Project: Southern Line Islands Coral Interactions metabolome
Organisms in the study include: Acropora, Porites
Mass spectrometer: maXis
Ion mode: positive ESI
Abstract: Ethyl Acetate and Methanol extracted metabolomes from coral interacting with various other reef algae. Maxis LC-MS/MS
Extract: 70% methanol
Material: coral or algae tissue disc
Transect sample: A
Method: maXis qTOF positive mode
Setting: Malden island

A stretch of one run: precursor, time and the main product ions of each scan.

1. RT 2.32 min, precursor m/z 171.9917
90.903 (529), 97.960 (901), 100.071 (764), 114.951 (725), 115.050 (823), 116.930 (862), 117.926 (842), 120.919 (588), 124.970 (764), 131.956 (862), 132.116 (490), 134.940 (901), 135.081 (215), 137.050 (548), 152.955 (999), 156.961 (999)

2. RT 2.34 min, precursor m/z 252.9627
96.081 (320), 96.997 (266), 104.106 (293), 116.010 (193), 116.983 (326), 123.077 (260), 134.898 (240), 138.958 (220), 140.832 (166), 141.016 (153), 147.025 (266), 150.966 (240), 164.922 (260), 166.973 (160), 167.110 (266), 173.929 (260), 176.918 (266), 176.940 (400), 183.917 (206), 186.923 (260), 190.906 (240), 190.961 (426), 193.931 (246), 198.928 (999), 199.914 (306), 201.920 (160), 204.109 (220), 212.914 (140), 213.918 (366), 216.941 (506), 217.129 (313), 218.928 (360), 232.850 (233), 234.945 (913), 235.934 (346), 236.892 (213)

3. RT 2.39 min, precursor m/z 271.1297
132.998 (489), 134.945 (999), 136.921 (445), 140.921 (304), 152.144 (358), 155.996 (554), 171.111 (543), 184.044 (217), 186.969 (445), 222.906 (358), 222.927 (456), 222.990 (369), 228.940 (445), 230.926 (413), 234.759 (543), 234.952 (510), 239.143 (87), 244.933 (413), 246.953 (532), 260.965 (304)

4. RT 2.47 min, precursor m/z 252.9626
96.969 (442), 121.065 (336), 136.073 (451), 150.956 (384), 151.965 (384), 168.187 (96), 178.971 (375), 184.198 (48), 184.909 (298), 184.969 (365), 196.927 (490), 198.928 (903), 199.914 (403), 200.937 (384), 201.188 (125), 201.920 (298), 202.956 (346), 206.877 (202), 214.917 (567), 216.942 (999), 217.930 (384), 226.010 (451), 233.967 (144), 234.949 (874), 235.946 (355), 252.960 (394)

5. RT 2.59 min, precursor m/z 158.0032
88.957 (384), 97.958 (350), 106.963 (418), 111.968 (316), 116.931 (999), 120.942 (350), 124.970 (589), 130.981 (393), 134.942 (615), 138.948 (239), 142.979 (350), 143.988 (470), 155.060 (376)

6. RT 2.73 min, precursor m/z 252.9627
110.029 (35), 136.064 (342), 139.138 (314), 166.000 (286), 166.927 (259), 183.909 (175), 188.054 (224), 191.941 (363), 191.982 (70), 198.926 (999), 199.059 (259), 199.934 (293), 200.919 (238), 201.250 (154), 211.931 (391), 216.939 (245), 217.927 (251), 218.930 (230), 230.844 (238), 232.965 (203), 234.942 (489), 235.946 (559)

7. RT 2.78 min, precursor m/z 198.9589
73.973 (306), 116.929 (206), 116.974 (253), 120.954 (286), 120.993 (246), 138.951 (293), 139.951 (280), 140.950 (200), 156.962 (739), 158.955 (253), 161.027 (220), 166.960 (293), 174.907 (206), 174.971 (999), 175.969 (619), 176.978 (293)

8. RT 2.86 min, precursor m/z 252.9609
102.132 (55), 117.954 (213), 134.938 (453), 136.048 (481), 138.958 (389), 139.976 (407), 149.060 (222), 167.919 (305), 172.941 (287), 180.915 (416), 183.936 (259), 190.934 (139), 194.956 (148), 198.925 (999), 199.919 (407), 200.923 (379), 200.996 (342), 208.923 (398), 216.940 (934), 217.925 (379), 229.079 (389), 234.951 (842), 235.960 (398), 250.973 (204)

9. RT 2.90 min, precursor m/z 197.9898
94.957 (292), 101.939 (124), 116.929 (117), 116.975 (262), 120.953 (306), 122.945 (233), 134.943 (335), 138.951 (999), 140.898 (401), 140.964 (255), 156.964 (678), 157.156 (95), 157.958 (445), 158.964 (248), 159.053 (321), 159.131 (197), 160.881 (87), 163.960 (365), 174.976 (948), 176.995 (95), 178.926 (277), 194.975 (226)

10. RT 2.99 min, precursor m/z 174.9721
87.881 (309), 110.010 (237), 118.963 (266), 120.942 (388), 122.940 (374), 124.975 (453), 125.003 (288), 128.064 (345), 129.913 (338), 133.975 (165), 135.927 (259), 136.006 (216), 138.951 (518), 139.954 (352), 140.957 (295), 140.980 (194), 141.054 (86), 143.990 (417), 148.960 (302), 150.958 (251), 156.966 (999), 157.961 (165), 158.970 (251), 159.196 (79), 174.973 (568)

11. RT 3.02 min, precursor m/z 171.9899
116.933 (418), 118.924 (479), 120.951 (612), 133.978 (408), 134.946 (866), 138.964 (846), 152.950 (224), 156.962 (999), 158.103 (408), 164.874 (245), 166.955 (510)

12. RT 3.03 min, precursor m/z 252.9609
103.970 (73), 113.940 (183), 123.082 (235), 140.914 (230), 154.976 (173), 156.974 (241), 165.931 (246), 168.970 (251), 174.925 (230), 174.989 (167), 180.032 (199), 180.922 (125), 186.923 (105), 198.928 (387), 199.923 (173), 200.927 (267), 202.058 (267), 206.942 (152), 216.939 (204), 217.898 (267), 218.933 (199), 222.981 (188), 234.946 (999), 236.948 (267)

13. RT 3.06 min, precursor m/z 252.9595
121.065 (459), 133.111 (213), 139.872 (262), 140.065 (336), 140.921 (459), 154.978 (442), 155.919 (344), 155.983 (344), 158.930 (279), 158.988 (287), 165.042 (279), 165.967 (205), 167.125 (287), 180.920 (115), 182.906 (246), 185.928 (328), 194.906 (319), 197.899 (385), 198.931 (999), 199.939 (369), 201.920 (303), 201.942 (303), 216.942 (737), 218.939 (295), 234.952 (573), 236.935 (295)

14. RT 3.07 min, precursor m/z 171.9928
106.963 (866), 115.971 (966), 116.931 (999), 117.930 (649), 132.902 (549), 133.980 (782), 134.936 (250), 134.956 (333), 136.938 (483), 138.951 (566), 156.957 (616)

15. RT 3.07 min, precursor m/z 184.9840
88.952 (464), 97.964 (454), 98.963 (131), 100.957 (394), 101.953 (535), 103.900 (434), 104.957 (252), 106.968 (565), 116.970 (565), 116.985 (262), 120.940 (424), 120.956 (182), 124.972 (323), 126.965 (383), 127.895 (363), 128.967 (272), 133.980 (474), 134.982 (999), 137.944 (323), 138.953 (474), 139.014 (323), 148.962 (333), 156.972 (303), 164.910 (293), 173.046 (111), 174.986 (262), 176.985 (343)

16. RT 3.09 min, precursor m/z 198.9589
101.947 (162), 105.885 (514), 106.992 (352), 110.956 (438), 116.934 (361), 116.976 (476), 119.957 (428), 120.953 (657), 121.954 (447), 122.947 (390), 134.941 (352), 135.950 (400), 138.948 (342), 140.961 (400), 145.060 (314), 146.953 (266), 146.972 (371), 148.943 (342), 153.957 (428), 156.962 (999), 157.970 (514), 158.068 (105), 158.905 (390), 158.963 (333), 174.974 (504), 175.980 (438), 176.967 (352), 176.989 (352), 182.917 (380), 186.126 (133)

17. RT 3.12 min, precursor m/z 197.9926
96.948 (314), 101.941 (76), 116.930 (999), 116.979 (409), 118.963 (219), 120.866 (361), 120.949 (276), 128.957 (285), 134.937 (342), 138.951 (818), 139.952 (523), 140.959 (380), 150.951 (304), 152.951 (352), 156.960 (951), 157.831 (171), 158.965 (428), 174.979 (761), 176.978 (247), 192.977 (361)

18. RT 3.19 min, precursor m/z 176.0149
96.938 (466), 98.961 (233), 108.994 (315), 115.969 (315), 118.937 (285), 120.949 (225), 124.084 (390), 126.007 (270), 128.017 (406), 130.004 (240), 132.909 (270), 134.943 (255), 136.929 (330), 136.978 (300), 138.952 (999), 152.953 (676), 156.961 (999), 157.963 (278), 158.953 (248), 160.934 (308), 172.999 (323), 174.110 (300)

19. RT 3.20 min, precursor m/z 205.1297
116.957 (374), 120.954 (348), 138.965 (999), 139.964 (408), 142.968 (434), 149.093 (295), 156.977 (295), 166.966 (261), 176.990 (408), 184.969 (321), 187.002 (156), 202.993 (339)

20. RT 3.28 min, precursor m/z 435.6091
112.050 (876), 113.079 (323), 123.079 (300), 127.046 (407), 134.033 (353), 136.064 (999), 152.054 (645), 192.079 (730), 194.128 (292), 216.086 (384), 246.147 (484), 258.933 (315), 271.089 (269), 286.154 (238), 295.160 (315), 307.675 (300), 309.864 (315), 313.356 (430), 317.035 (300), 317.815 (307), 319.975 (361), 330.163 (315), 332.079 (353), 333.081 (361), 349.657 (377), 351.726 (277), 353.213 (338), 378.886 (300), 381.871 (392), 386.905 (315), 387.739 (346), 390.417 (277), 394.095 (377), 396.893 (269), 413.341 (307), 425.520 (461)

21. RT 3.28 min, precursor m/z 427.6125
112.051 (999), 136.062 (461), 144.067 (406), 211.161 (494), 217.085 (362), 227.083 (450), 227.182 (483), 232.031 (527), 239.112 (494), 263.873 (450), 290.846 (406), 298.132 (527), 313.194 (450), 315.191 (395), 323.227 (362), 332.078 (428), 338.816 (450), 340.175 (461), 340.869 (692), 344.880 (461), 349.877 (582), 352.910 (560), 355.112 (428), 362.005 (373), 368.861 (505), 372.252 (527), 373.855 (483), 376.847 (483), 378.964 (384), 386.870 (692), 387.250 (406), 388.084 (516), 394.079 (406), 396.968 (439), 406.045 (362), 413.102 (417)

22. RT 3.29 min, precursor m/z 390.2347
84.872 (34), 112.053 (358), 113.071 (303), 149.020 (999), 149.057 (69), 156.964 (241), 158.903 (207), 173.122 (227), 196.144 (379), 197.171 (234), 205.114 (317), 234.137 (96), 242.919 (269), 242.950 (296), 255.146 (310), 267.057 (234), 273.714 (117), 273.941 (248), 274.307 (227), 278.762 (90), 283.896 (276), 300.880 (255), 316.199 (241), 318.914 (310), 318.941 (83), 336.891 (407), 337.871 (186), 338.156 (117), 340.121 (248), 346.901 (310), 354.913 (172), 362.285 (241)

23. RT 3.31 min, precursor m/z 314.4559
110.040 (390), 112.049 (288), 126.072 (271), 128.037 (322), 129.100 (483), 136.059 (339), 144.122 (364), 147.114 (322), 152.061 (415), 164.044 (356), 168.122 (356), 169.200 (398), 201.117 (296), 202.956 (347), 205.939 (339), 222.921 (330), 231.077 (372), 233.887 (491), 235.122 (296), 237.134 (440), 244.974 (390), 250.931 (508), 253.191 (305), 267.184 (330), 274.010 (406), 275.019 (440), 276.890 (322), 276.914 (999), 278.150 (398), 278.918 (440), 279.190 (279), 281.186 (398), 282.151 (440), 282.971 (305), 294.921 (754), 296.919 (347)

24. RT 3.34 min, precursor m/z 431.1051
112.050 (396), 115.047 (213), 129.102 (230), 131.120 (225), 136.062 (999), 140.067 (284), 152.058 (431), 157.094 (230), 173.124 (260), 175.118 (272), 187.099 (248), 207.114 (278), 227.086 (266), 245.124 (225), 261.087 (272), 268.914 (331), 282.148 (367), 288.938 (266), 291.053 (236), 308.184 (236), 313.141 (248), 327.186 (236), 347.880 (307), 351.166 (319), 360.360 (266), 368.892 (260), 376.905 (290), 384.197 (230), 388.437 (260), 390.252 (260), 402.843 (225), 411.728 (284), 415.845 (225), 429.071 (266), 429.252 (236), 429.326 (219)

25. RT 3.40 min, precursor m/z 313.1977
109.108 (510), 112.089 (414), 129.097 (595), 147.110 (468), 148.079 (446), 151.108 (446), 152.054 (457), 155.085 (553), 156.060 (563), 183.143 (553), 184.152 (468), 185.096 (457), 186.105 (500), 188.070 (563), 200.125 (404), 212.007 (478), 219.175 (457), 225.171 (436), 226.118 (468), 230.149 (999), 235.070 (531), 237.911 (510), 241.126 (404), 244.109 (446), 246.034 (500), 250.922 (542), 252.900 (425), 252.935 (627), 264.909 (563), 269.077 (531), 275.204 (500), 276.907 (425), 277.116 (436), 294.917 (563), 303.198 (414), 306.287 (414)

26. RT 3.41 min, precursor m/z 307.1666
78.077 (20), 151.076 (201), 153.066 (164), 166.085 (156), 171.114 (184), 179.080 (147), 181.134 (225), 182.931 (213), 189.975 (111), 192.087 (143), 204.121 (172), 204.912 (192), 214.874 (131), 215.110 (115), 218.110 (188), 232.117 (180), 233.131 (999), 233.842 (70), 234.130 (512), 234.997 (74), 235.089 (164), 235.150 (135), 240.904 (176), 241.884 (131), 242.901 (164), 245.897 (213), 247.144 (147), 248.154 (356), 248.206 (102), 249.152 (156), 272.915 (180), 289.105 (172), 305.166 (168)

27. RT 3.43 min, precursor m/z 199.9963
97.936 (383), 106.996 (255), 116.059 (276), 120.954 (468), 121.943 (383), 122.954 (436), 123.953 (436), 134.943 (446), 138.949 (829), 139.952 (308), 140.950 (691), 140.966 (425), 156.967 (999), 157.956 (372), 158.970 (584), 159.976 (521), 174.974 (893), 174.994 (489), 175.974 (531), 176.977 (170), 177.024 (287)

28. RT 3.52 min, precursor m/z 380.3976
90.125 (362), 97.065 (470), 109.104 (490), 117.065 (343), 119.085 (411), 125.095 (411), 183.122 (450), 189.164 (353), 193.129 (431), 195.084 (421), 211.109 (696), 213.171 (343), 215.142 (421), 217.158 (500), 224.135 (372), 231.159 (362), 242.151 (999), 252.213 (480), 272.892 (343), 285.313 (588), 294.142 (392), 308.947 (627), 309.164 (362), 310.004 (441), 310.920 (372), 313.216 (353), 314.115 (441), 328.181 (343), 342.232 (401), 343.964 (421), 353.719 (519), 355.664 (392), 365.719 (431), 369.753 (372), 371.186 (411), 378.677 (529)

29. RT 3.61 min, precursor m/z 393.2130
102.054 (236), 129.100 (221), 130.061 (226), 136.064 (166), 151.081 (206), 153.106 (266), 180.080 (256), 183.135 (171), 192.980 (186), 195.126 (171), 197.913 (226), 199.105 (191), 228.122 (221), 230.101 (231), 230.123 (236), 235.052 (256), 241.125 (226), 253.927 (196), 255.073 (251), 257.910 (241), 261.068 (271), 266.882 (301), 277.856 (291), 284.054 (156), 284.893 (301), 295.889 (261), 310.864 (186), 315.075 (166), 316.221 (296), 320.903 (291), 345.886 (221), 346.857 (196), 350.831 (181), 354.884 (236), 387.238 (196), 393.210 (999)

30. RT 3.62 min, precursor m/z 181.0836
97.061 (521), 97.972 (586), 101.955 (434), 104.908 (402), 110.979 (391), 111.956 (423), 116.938 (500), 124.986 (391), 129.003 (586), 132.047 (456), 134.100 (369), 134.943 (999), 135.941 (467), 137.022 (271), 145.982 (782), 152.951 (423), 164.961 (489), 175.028 (293), 179.142 (358)

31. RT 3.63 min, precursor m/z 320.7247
129.068 (411), 129.107 (439), 143.118 (486), 154.939 (392), 170.061 (401), 179.102 (420), 182.938 (439), 184.096 (420), 185.164 (448), 186.129 (495), 192.897 (383), 193.093 (383), 198.959 (486), 199.183 (401), 206.159 (364), 212.921 (383), 213.165 (373), 214.017 (383), 225.915 (373), 227.164 (373), 235.094 (411), 240.160 (476), 241.145 (392), 244.167 (999), 247.122 (448), 262.262 (439), 263.091 (458), 263.876 (383), 264.080 (392), 274.924 (373), 292.084 (411), 299.174 (420), 299.898 (420), 300.939 (495), 301.223 (355), 312.177 (401)

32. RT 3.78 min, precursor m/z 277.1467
120.077 (201), 123.046 (308), 130.065 (220), 140.910 (283), 144.043 (264), 147.025 (239), 149.111 (283), 162.940 (276), 165.895 (182), 166.087 (270), 167.058 (63), 182.086 (239), 197.090 (258), 198.930 (999), 200.923 (251), 201.044 (364), 203.073 (333), 203.103 (245), 216.940 (226), 218.934 (195), 221.930 (245), 230.035 (402), 230.929 (195), 234.887 (145), 234.951 (226), 243.140 (176), 254.930 (251), 266.125 (75)

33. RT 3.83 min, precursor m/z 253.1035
92.989 (143), 119.037 (154), 131.086 (201), 134.945 (135), 136.948 (231), 140.919 (123), 141.021 (100), 146.912 (193), 151.980 (104), 155.944 (39), 161.030 (170), 165.910 (42), 167.069 (108), 176.895 (46), 176.940 (123), 177.030 (208), 194.881 (174), 196.016 (150), 196.920 (158), 198.926 (999), 198.967 (251), 199.920 (347), 200.931 (135), 208.894 (77), 213.918 (201), 215.151 (81), 216.942 (274), 218.934 (127), 230.960 (100), 232.007 (66), 233.067 (116), 234.945 (251), 235.941 (154), 248.940 (120), 250.970 (123)

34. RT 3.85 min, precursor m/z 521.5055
112.086 (688), 133.097 (966), 150.971 (540), 166.989 (491), 184.071 (950), 187.157 (622), 193.120 (835), 199.175 (606), 209.159 (720), 213.083 (835), 215.133 (704), 228.089 (672), 234.140 (672), 247.087 (753), 252.172 (606), 262.120 (737), 275.931 (573), 299.081 (622), 301.146 (606), 301.222 (704), 311.123 (459), 326.064 (819), 353.224 (770), 360.984 (557), 362.854 (491), 362.884 (999), 370.135 (508), 380.927 (557), 383.363 (672), 392.295 (540), 406.952 (508), 416.890 (557), 430.817 (524), 450.123 (622), 453.177 (459), 487.214 (426)

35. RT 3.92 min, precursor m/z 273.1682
105.008 (268), 127.037 (325), 129.098 (382), 135.922 (292), 141.949 (357), 146.991 (317), 152.960 (479), 160.916 (203), 163.904 (252), 165.030 (227), 168.926 (219), 169.102 (406), 172.115 (252), 184.111 (341), 184.944 (292), 185.015 (333), 185.113 (284), 186.126 (357), 198.128 (122), 198.929 (999), 200.142 (276), 202.050 (195), 210.942 (406), 216.933 (252), 218.892 (309), 229.073 (374), 234.947 (406), 240.052 (292), 246.159 (325), 248.896 (49), 256.171 (788), 271.148 (341), 273.165 (430)

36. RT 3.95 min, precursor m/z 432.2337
100.112 (624), 111.046 (583), 136.038 (597), 159.108 (583), 161.095 (555), 181.137 (444), 183.100 (472), 183.146 (458), 183.192 (527), 185.163 (694), 214.873 (500), 229.109 (597), 250.156 (444), 261.875 (597), 267.161 (416), 277.142 (555), 278.848 (611), 282.191 (569), 284.893 (541), 285.168 (486), 295.820 (402), 296.885 (611), 307.954 (458), 316.206 (611), 321.166 (500), 328.317 (527), 328.906 (569), 329.170 (999), 330.977 (583), 342.898 (652), 348.850 (583), 356.862 (777), 357.930 (458), 364.866 (736), 385.180 (527), 422.254 (527)

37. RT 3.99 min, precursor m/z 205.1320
100.965 (687), 101.953 (812), 107.964 (656), 138.960 (500), 148.948 (468), 156.969 (702), 161.966 (999), 166.950 (484), 174.986 (562), 183.082 (500), 189.041 (671), 194.007 (671), 194.909 (609)

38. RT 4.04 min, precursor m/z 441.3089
102.058 (999), 127.113 (495), 129.101 (446), 130.048 (475), 156.083 (446), 185.158 (437), 197.034 (417), 205.146 (427), 214.154 (446), 229.149 (485), 253.891 (417), 257.140 (417), 260.197 (524), 261.116 (437), 279.197 (456), 295.057 (446), 302.987 (553), 303.975 (466), 309.717 (456), 310.828 (427), 312.216 (485), 314.111 (417), 318.916 (456), 326.246 (456), 331.046 (446), 338.219 (456), 345.879 (582), 351.170 (456), 351.685 (475), 358.093 (601), 364.190 (417), 383.382 (475), 393.384 (466), 408.178 (562), 413.212 (475), 425.245 (446)

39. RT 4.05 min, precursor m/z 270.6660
105.006 (288), 109.062 (884), 116.962 (461), 123.117 (653), 124.055 (941), 124.992 (519), 133.088 (711), 133.964 (807), 136.061 (749), 136.122 (577), 148.919 (653), 156.887 (807), 157.983 (653), 168.117 (135), 180.110 (826), 183.065 (711), 184.112 (788), 186.983 (999), 193.010 (596), 205.922 (615), 207.031 (480), 209.075 (788), 214.935 (634), 215.990 (384), 218.963 (960), 220.172 (672), 223.213 (846), 225.030 (730), 226.067 (769), 227.140 (730), 244.099 (865), 246.072 (634)

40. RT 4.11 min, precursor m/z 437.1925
110.077 (174), 155.072 (135), 164.070 (174), 235.101 (96), 235.935 (74), 251.162 (165), 254.920 (187), 255.146 (148), 255.187 (82), 262.111 (165), 267.129 (182), 272.182 (135), 296.121 (161), 297.792 (161), 301.153 (122), 303.125 (122), 309.139 (161), 310.835 (209), 329.202 (191), 332.903 (200), 335.111 (152), 343.839 (104), 351.890 (265), 356.851 (143), 358.003 (221), 358.100 (122), 361.211 (169), 361.275 (165), 367.868 (165), 368.227 (122), 378.887 (235), 418.114 (156), 423.298 (104), 425.045 (187), 435.254 (999), 437.191 (278)
